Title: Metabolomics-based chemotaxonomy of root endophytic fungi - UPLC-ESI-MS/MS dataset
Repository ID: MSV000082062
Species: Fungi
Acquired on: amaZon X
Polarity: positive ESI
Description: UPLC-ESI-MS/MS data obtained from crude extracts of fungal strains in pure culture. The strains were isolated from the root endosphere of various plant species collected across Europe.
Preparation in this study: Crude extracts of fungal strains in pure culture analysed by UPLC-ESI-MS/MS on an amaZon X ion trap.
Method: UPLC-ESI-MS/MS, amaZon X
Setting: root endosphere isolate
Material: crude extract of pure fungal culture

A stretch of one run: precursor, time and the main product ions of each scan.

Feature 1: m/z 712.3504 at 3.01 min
strong (>30%): 384.8091 560.9657
medium (5-30%): 382.7223 383.7762 385.7288 385.8750 502.7804 503.9684 545.9043 546.9603 549.8684 555.9413 559.5536 559.8358 560.0187 561.2237 561.5550 563.7853 566.4972 577.8913 583.9727 617.6467

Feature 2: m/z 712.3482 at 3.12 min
strong (>30%): 334.9905 381.9908 384.8344 385.8900 392.8343 429.7220 458.9280 486.8651 487.8338 503.7405 553.7736 560.1470 638.5845 648.9905 682.1154
medium (5-30%): 302.8965 440.8643 452.6502 501.9633 534.8617 584.9911 665.6763

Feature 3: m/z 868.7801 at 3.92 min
strong (>30%): 722.3217 723.4224
medium (5-30%): 259.0219 277.0844 379.0220 414.1270 492.0223 542.9277 579.0536 586.9287 600.1056 614.0533 615.1476 721.5736 722.5436 723.1313 724.3257 725.3969 806.3353 807.0844 830.7722 852.5219

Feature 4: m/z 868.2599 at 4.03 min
strong (>30%): 866.4497
medium (5-30%): 414.0944 720.3004 722.3300 723.3347 866.6799
weak (<5%): 416.7138 430.6674 557.1946 579.1473 721.4595 722.5503 723.5146 724.3168 849.3984 850.4163

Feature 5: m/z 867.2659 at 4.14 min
strong (>30%): 412.1477 720.3793 721.3717 722.3897 850.4888 851.4667
medium (5-30%): 413.1304 414.1660 704.3269 720.5903 721.6370 723.3620 850.6842 851.6839
weak (<5%): 394.0773 396.1051 575.2041 704.5502 722.6841 848.3010 848.5260 849.4510

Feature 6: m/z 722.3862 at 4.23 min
strong (>30%): 704.3743 705.3792
medium (5-30%): 254.9279 291.9617 311.1807 363.9606 396.1760 414.2911 576.2959 577.3710 578.2341 692.0245 706.3964 720.3110
weak (<5%): 310.3666 344.3967 397.1639 402.8467 516.2115 516.9125 533.9810 559.2209

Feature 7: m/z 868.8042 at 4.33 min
strong (>30%): 850.4556 851.4776 852.4751
medium (5-30%): 722.3138 723.3591 850.6628 853.4747
weak (<5%): 704.2516 705.3536 852.7047

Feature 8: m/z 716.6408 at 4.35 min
strong (>30%): 570.1937 571.3290 669.9286 698.2875 700.3410
medium (5-30%): 372.0331 373.0844 389.7410 390.0546 407.9596 409.1466 425.8027 462.8795 465.7087 538.2095 545.0216 600.2719 604.0215 614.5219 632.7101 668.1908 680.0533

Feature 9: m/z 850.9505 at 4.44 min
strong (>30%): 396.1306 704.3856 705.4068
medium (5-30%): 397.1966 398.1742 704.5758 706.3853
weak (<5%): 364.1905 378.0896 558.1772 559.1398 707.4001

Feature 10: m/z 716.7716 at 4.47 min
strong (>30%): 408.0680 570.2310 583.1467 586.1604 603.3185 666.5232 697.2421 700.3596
medium (5-30%): 366.8970 380.8653 458.8338 478.9902 498.0843 540.0530 604.2714 628.0222 679.0531 682.0975 696.8975 698.0222 698.2763 699.1461

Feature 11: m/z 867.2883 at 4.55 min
strong (>30%): 412.1583 720.4068 721.3873 722.4025 723.3527 850.4830 851.5046
medium (5-30%): 394.1147 413.1220 414.1453 720.6467 721.7054 864.5334 865.5642
weak (<5%): 381.2095 396.1686 397.2066 415.1381 576.2674 862.4324 864.7692

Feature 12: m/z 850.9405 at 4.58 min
strong (>30%): 396.1740 704.3499 705.3899
medium (5-30%): 382.1022 397.0386 397.2594 501.8969 555.9767 559.2493 577.1379 656.6467 658.4293 662.5041 704.6177 706.3837 764.3361 782.3655 787.2404 802.3043 822.3932 831.9595 848.4984

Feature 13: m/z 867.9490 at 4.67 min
strong (>30%): 414.1431 722.4257 723.3779
medium (5-30%): 415.1606 722.6553 724.3989 850.4846 851.4710
weak (<5%): 378.1765 396.1258 414.2952 576.2926 720.4929 721.4397

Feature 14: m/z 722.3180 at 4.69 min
strong (>30%): 414.1341 576.2244 577.2911
medium (5-30%): 415.1248 576.4034 720.3752
weak (<5%): 380.1331 396.0446 398.0468 485.9298 569.1178 578.2075 704.4526 705.3055 706.3657

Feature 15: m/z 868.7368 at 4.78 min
strong (>30%): 722.4300 850.5106 851.4449
medium (5-30%): 378.1448 414.1385 723.4224 724.4221 850.7331 852.4431 866.4564
weak (<5%): 394.1374 396.1665 397.1436 398.2177 412.1839 415.1819

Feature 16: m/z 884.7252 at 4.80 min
strong (>30%): 866.4003 867.4631
medium (5-30%): 368.1389 382.1334 396.1364 398.1418 412.1399 414.0893 430.0493 443.0291 704.3414 704.5631 723.3426 724.3397 738.3464 739.3661 740.3511 850.3293 852.4456 865.2366 866.5963 868.4330

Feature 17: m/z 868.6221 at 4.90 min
strong (>30%): 850.4848 866.4429
medium (5-30%): 380.1558 396.1655 398.1304 706.4143 707.4589 721.3609 722.3986 723.3641 724.3909 851.4608 852.4666 866.6715
weak (<5%): 394.1317 414.2071 560.3080 561.2864 576.2347 705.4479 720.3873 725.3474

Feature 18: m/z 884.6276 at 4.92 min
strong (>30%): 738.4254 739.3542 866.4421 867.3723 882.5054
medium (5-30%): 380.0405 396.1147 397.1471 411.0803 428.9710 429.1827 517.0217 722.3908 723.4664 737.4502 837.0243 852.3029 864.3206 865.3591 867.5518 868.4543 884.6285

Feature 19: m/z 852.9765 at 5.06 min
strong (>30%): 706.4330 707.3901
medium (5-30%): 398.1825 399.1692 706.6318 708.3619
weak (<5%): 366.1414 380.1775 560.3627 707.6971 708.5856 709.2979

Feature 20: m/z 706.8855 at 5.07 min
strong (>30%): 398.1592 560.2711 561.2794
medium (5-30%): 380.1296 399.1212 562.2465
weak (<5%): 381.1693 427.0844 559.1747 560.5612 562.3864 705.3588

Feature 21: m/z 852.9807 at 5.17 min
strong (>30%): 398.1883 706.4033 707.3920
medium (5-30%): 399.2419 707.5466 708.4037
weak (<5%): 380.2061 400.2434 561.2719 706.6522 709.4138

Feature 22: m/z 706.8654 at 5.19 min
strong (>30%): 398.1552 560.3020 561.2982
medium (5-30%): 399.1342 562.3210 704.3369
weak (<5%): 366.1457 380.1731

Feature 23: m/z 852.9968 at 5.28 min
strong (>30%): 398.2151 706.4197 707.3984
medium (5-30%): 399.1775 708.3868
weak (<5%): 380.1982 706.7426 709.4335 850.6926

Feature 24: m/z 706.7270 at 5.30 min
strong (>30%): 398.1585 560.2626 561.2764
medium (5-30%): 380.1524 399.1188 562.2023
weak (<5%): 381.1729 562.3617 632.3679

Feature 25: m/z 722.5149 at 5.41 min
strong (>30%): 704.4044 705.3841
medium (5-30%): 437.3149 561.2099 575.2334 576.3032 611.0542 632.9993 684.8349 692.2234 704.7668 706.2140 706.4944 720.3680 720.5039
weak (<5%): 431.9005 435.7719 580.0083 608.2104 664.3655 675.0539 687.0722

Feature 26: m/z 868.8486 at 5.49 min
strong (>30%): 836.4538 837.4402 850.4377 851.4702
medium (5-30%): 380.0707 382.1304 414.1923 722.3628 723.4012 838.3857 838.5602 852.5098 866.5755
weak (<5%): 396.0592 396.3723 399.1385 743.4593 780.3388 795.2429 809.4224 822.4172 853.4728

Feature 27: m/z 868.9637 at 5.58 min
strong (>30%): 836.4578 837.3737 850.4294 851.5411
medium (5-30%): 380.1808 414.2342 706.3267 722.4223 723.2480 723.4969 780.3356 808.4582 836.8241 838.3884 839.3936 852.4051 866.4039 867.4505
weak (<5%): 381.0828 794.4627 822.4971 866.6042

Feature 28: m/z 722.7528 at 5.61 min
strong (>30%): 690.3356 691.3479 704.3721 705.3655 706.4598
medium (5-30%): 204.0228 236.8971 239.1154 384.1780 421.0845 434.7473 465.0220 476.1158 542.1516 557.9907 560.1172 576.2888 580.2742 619.1467 692.3359 703.4182 704.5673

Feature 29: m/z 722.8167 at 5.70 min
strong (>30%): 440.7746 576.3666 690.3004 704.2948 705.4157
medium (5-30%): 377.0366 380.1172 380.9622 470.8343 492.0851 559.0530 576.0229 610.2404 617.4276 673.4282 676.2096 679.2719 685.0220 689.3343 690.5152 693.1480 704.5459

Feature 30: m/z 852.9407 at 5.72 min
strong (>30%): 398.1416 706.3705 707.3885
medium (5-30%): 399.1440 708.4036
weak (<5%): 380.1739 381.2544 455.1351 560.2671 578.3034 701.1165 709.3309 709.6176 832.8980 837.3031

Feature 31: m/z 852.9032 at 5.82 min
strong (>30%): 706.3652 707.3635
medium (5-30%): 398.1533 399.1629 707.5649 708.3638
weak (<5%): 294.9281 380.1301 400.2007 428.0182 561.6786 574.0330 619.3365 660.9603 706.6061 759.8691 807.3661 810.5223 832.9560 833.3347 835.1726 835.4239

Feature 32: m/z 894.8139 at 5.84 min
strong (>30%): 439.9281 533.7744 568.8677 593.7470 619.0940 675.3971 706.4688 748.3878 749.4722 750.3396 800.2720 808.2416 850.3033 857.2389 858.8360 874.0254 875.8117 877.4699
medium (5-30%): 637.1377 846.4019 847.1799 877.9666

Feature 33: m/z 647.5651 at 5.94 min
strong (>30%): 603.2197 629.2147
medium (5-30%): 500.2666 506.2365 557.1448 558.2550 575.2344 585.3107 586.2107 588.1782 601.2516 602.2378 604.2181 619.2529 630.1246 630.3337
weak (<5%): 347.0818 501.1299 515.9595 603.9789 611.9320 629.4543

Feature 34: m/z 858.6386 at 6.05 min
strong (>30%): 398.1320
medium (5-30%): 399.1635 437.9185 457.8223 473.8710 515.1190 620.0440 635.9901 637.0830 637.9036 839.1895 840.1967 841.3733
weak (<5%): 439.9281 474.8669 635.3342 636.1161 636.8549 655.2535 714.2145 822.2704 842.4383

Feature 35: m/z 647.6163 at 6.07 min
strong (>30%): 603.2860 604.2817 619.1764 629.1525 630.2677
medium (5-30%): 213.0843 372.9908 500.2445 517.1832 519.1066 557.3568 568.0566 575.2782 576.2722 585.0223 601.2385 602.1732 619.3596 620.3200 628.0850 629.2901 631.1802

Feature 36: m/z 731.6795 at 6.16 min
strong (>30%): 671.2611 672.2352
medium (5-30%): 493.2008 509.1811 673.3129
weak (<5%): 491.0994 510.1837 714.4308

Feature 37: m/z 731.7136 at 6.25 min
strong (>30%): 671.2473 672.2200
medium (5-30%): 331.9912 491.2063 509.1069 671.3721 673.2482 673.5427
weak (<5%): 351.0217 352.9277 422.8969 521.1158 625.1009 636.8661 645.3655 647.3660 668.0843 697.3380 697.9604 712.0736 713.2702

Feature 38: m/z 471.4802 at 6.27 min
strong (>30%): 199.0738 244.9875 340.0439
medium (5-30%): 227.0516 227.1955 228.0184 243.8660 246.1010 339.6957 341.0159 359.0217 425.0533
weak (<5%): 199.9280 200.1701 245.8340 247.1470 296.1500 303.8341 408.0530 454.0220

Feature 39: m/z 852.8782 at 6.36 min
strong (>30%): 706.3448 707.3770
medium (5-30%): 366.9447 395.8495 397.9732 398.2419 399.1177 439.0426 495.1206 507.0581 600.1106 616.0046 641.9906 674.0533 708.2830 835.4772
weak (<5%): 261.9024 280.8032 456.3032 766.2269 789.0535 834.3902

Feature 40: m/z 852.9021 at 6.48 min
strong (>30%): 706.3555 707.3602
medium (5-30%): 393.9477 398.2155 437.8343 454.0221 464.9907 468.0219 588.3969 692.1969 706.5450 708.4570 709.2433 711.2242 744.2249 750.5529 784.0574 833.4029 834.2648 835.2493 836.3111 837.4393

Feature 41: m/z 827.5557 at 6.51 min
strong (>30%): 300.9593 311.0534 377.7410 412.9720 414.1161 443.1157 454.8969 487.2962 524.3041 532.1791 591.0529 602.3035 603.3039 667.2407 707.2408 718.1472 758.1016 768.3525 794.3030 808.3499 809.1845 810.5143

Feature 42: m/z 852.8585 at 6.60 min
strong (>30%): 437.9540 706.3665 707.3724
medium (5-30%): 273.8654 285.0529 326.9154 355.9281 398.1714 522.0874 540.0559 553.1156 560.2501 578.2405 586.6482 594.8102 638.1780 706.9604 708.4890 789.4289 791.3713 833.4562 834.3664

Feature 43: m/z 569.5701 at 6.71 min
strong (>30%): 509.1362 510.1362
medium (5-30%): 352.9980
weak (<5%): 354.0239 511.1097

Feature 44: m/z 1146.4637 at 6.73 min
strong (>30%): 600.0881 601.0903
medium (5-30%): 351.9409 367.9723 435.9580 539.9924 541.0695 598.1924 599.2057
weak (<5%): 365.9263 368.9297 386.9081 413.9275 436.9042 532.0282 602.0669 662.2045 663.1475 722.0981 791.1053 873.1155 1086.9346

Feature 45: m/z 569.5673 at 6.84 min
strong (>30%): 509.1328
medium (5-30%): 352.9877 510.1370 511.0447
weak (<5%): 354.9927 463.2348 491.0724

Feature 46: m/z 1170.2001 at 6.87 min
strong (>30%): 965.5487 983.5948 984.5555
medium (5-30%): 356.9280 469.9719 471.1122 583.1725 584.1960 683.3210 696.3137 796.4922 813.4670 937.6619 966.5723 985.5628 1151.6769 1152.6583 1153.6377
weak (<5%): 479.1764 570.2157 947.6888 967.6028

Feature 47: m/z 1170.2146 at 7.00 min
strong (>30%): 965.5218 983.5582 984.5829
medium (5-30%): 356.9720 433.7118 469.9699 533.3699 582.8441 583.1995 642.1472 696.1556 796.4433 797.4417 813.4753 870.9039 937.6181 966.4919 985.6833 1150.4900 1151.6376 1152.6465 1153.5665

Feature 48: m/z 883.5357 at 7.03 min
strong (>30%): 429.0870 591.2273 864.4462 865.4330
medium (5-30%): 411.0996 412.0425 422.9845 430.0680 737.3013 866.4200
weak (<5%): 292.8560 381.0696 393.0154 441.1504 539.0508 557.1777 573.0219 649.0543 679.2457 845.8324 863.3581 863.5880

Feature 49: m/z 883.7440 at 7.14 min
strong (>30%): 429.0956 591.2430
medium (5-30%): 411.0661 412.0804 430.0463 499.1532 592.2661 690.0541 737.3765 864.3999 865.2941 866.2345
weak (<5%): 267.0971 365.1295 383.1548 393.1307 405.1476 438.0818 575.2664 588.2095 738.4123 841.3973

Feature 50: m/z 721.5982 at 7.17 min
strong (>30%): 703.3434 704.2909 705.3062
medium (5-30%): 212.8466 287.1449 298.1156 394.0151 400.9596 412.9917 438.0137 483.1468 493.9595 501.0531 502.7766 506.0518 576.2965 661.3035 679.1811 686.6163 702.5129 704.5327 718.6160

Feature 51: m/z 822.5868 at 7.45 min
strong (>30%): 436.9948 437.9494 497.9647
medium (5-30%): 275.8070 293.8150 395.8441 438.9345 498.9520 527.9929 600.0247 618.0856
weak (<5%): 406.9830 496.8759 497.4919 499.9306 527.6354 528.9426 601.1314 618.9396

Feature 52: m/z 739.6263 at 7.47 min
strong (>30%): 407.0403 432.1160 703.3585 704.3589 723.4886
medium (5-30%): 276.9904 323.9905 413.9703 481.1782 544.0220 554.1785 559.1486 567.4283 576.1204 580.0857 622.3658 625.1058 627.1542 669.9722 705.3271 720.2988 721.3328

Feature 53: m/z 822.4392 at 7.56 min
strong (>30%): 436.9779 437.9576 497.9427
medium (5-30%): 275.8638 293.7963 377.7172 379.0415 396.7259 496.8359 498.7669 499.0524 527.9650 528.9901 599.9137 617.9930 642.0532 733.1833 754.1636 802.5479 803.3674 804.1232 805.1862

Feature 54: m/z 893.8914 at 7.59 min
strong (>30%): 875.4332 876.4238
medium (5-30%): 412.9997 451.0839 452.2116 501.0877 509.0956 530.2731 544.1814 545.0391 565.1887 624.7737 657.4953 685.2096 687.2094 687.8668 793.7095 855.3655 870.6794 874.0720 874.4337 877.4196

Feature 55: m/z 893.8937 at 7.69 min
strong (>30%): 338.1783 407.0395 412.3967 436.9131 481.0873 513.1163 563.0590 570.0112 591.0850 609.0806 654.1194 655.0764 657.3351 672.8660 686.1784 831.3518 834.3719 849.3672 875.6261 876.2815 876.5430 877.3214

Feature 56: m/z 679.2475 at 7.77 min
strong (>30%): 350.9592
medium (5-30%): 225.9286 251.0215 264.8338 338.8033 351.9194 384.0220 423.1782 445.9392 447.9897 450.9904 475.1782 490.0228 518.3345 523.2094 533.1862 556.8966 573.1157 607.3345 645.3345 659.2424 660.0843

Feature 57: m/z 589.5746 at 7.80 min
strong (>30%): 409.1676 427.1651
medium (5-30%): 332.9905 338.1778 391.1028 392.1065 410.1165 428.1271 528.0845 571.3979
weak (<5%): 214.9586 265.1145 268.9904 321.0524 360.9906 385.7404 394.3018 433.1780 470.9908 555.1476 571.1777 572.2607

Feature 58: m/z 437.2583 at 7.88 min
strong (>30%): 281.0219 302.9310 303.9271
medium (5-30%): 298.2091 401.9266 416.9603
weak (<5%): 259.9239

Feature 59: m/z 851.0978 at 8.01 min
strong (>30%): 436.9843 438.0296 706.3788 833.3889
medium (5-30%): 398.1223 406.9842 467.2866 503.7722 564.9281 566.0709 593.1467 594.2094 605.9680 687.3580 707.4002 810.3033 816.2247 817.2623 831.2486 832.1326 832.4619 834.4178

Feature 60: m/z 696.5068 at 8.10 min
strong (>30%): 311.0631 424.0677 452.0919 453.0850 565.1907
medium (5-30%): 254.0723 255.0451 266.9639 312.0827 378.1024 425.0623 653.4908 677.2093 678.2392 679.3782 680.1667
weak (<5%): 268.0248 426.0550 434.0476 451.6550 493.1436 662.1607

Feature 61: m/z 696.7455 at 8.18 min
strong (>30%): 311.0484 424.0530 452.0498 679.3310
medium (5-30%): 213.0531 382.8971 425.0208 436.9376 453.0644 491.0685 529.0079 551.3015 558.9865 565.6505 634.2342 651.8152 652.1691 654.4296 662.3853 677.3517 680.2377 680.4355

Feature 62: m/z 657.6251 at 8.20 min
strong (>30%): 229.9279 578.3500 622.2585 623.3187 639.3093 640.2987
medium (5-30%): 186.0450 213.9105 231.9591 282.9826 318.9879 340.9296 382.3037 395.9035 398.0607 487.8671 497.1508 511.1000 512.2068 579.3018 638.1440 638.3309

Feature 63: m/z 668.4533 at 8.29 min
strong (>30%): 624.3146 625.2407
medium (5-30%): 606.2181 626.3013 650.2010 651.2706 652.1835
weak (<5%): 277.9592 287.1561 387.1157 451.9278 525.1471 530.2095 557.1154 565.4591 566.0671 591.1387 607.2477 608.2256 622.2715 625.5543
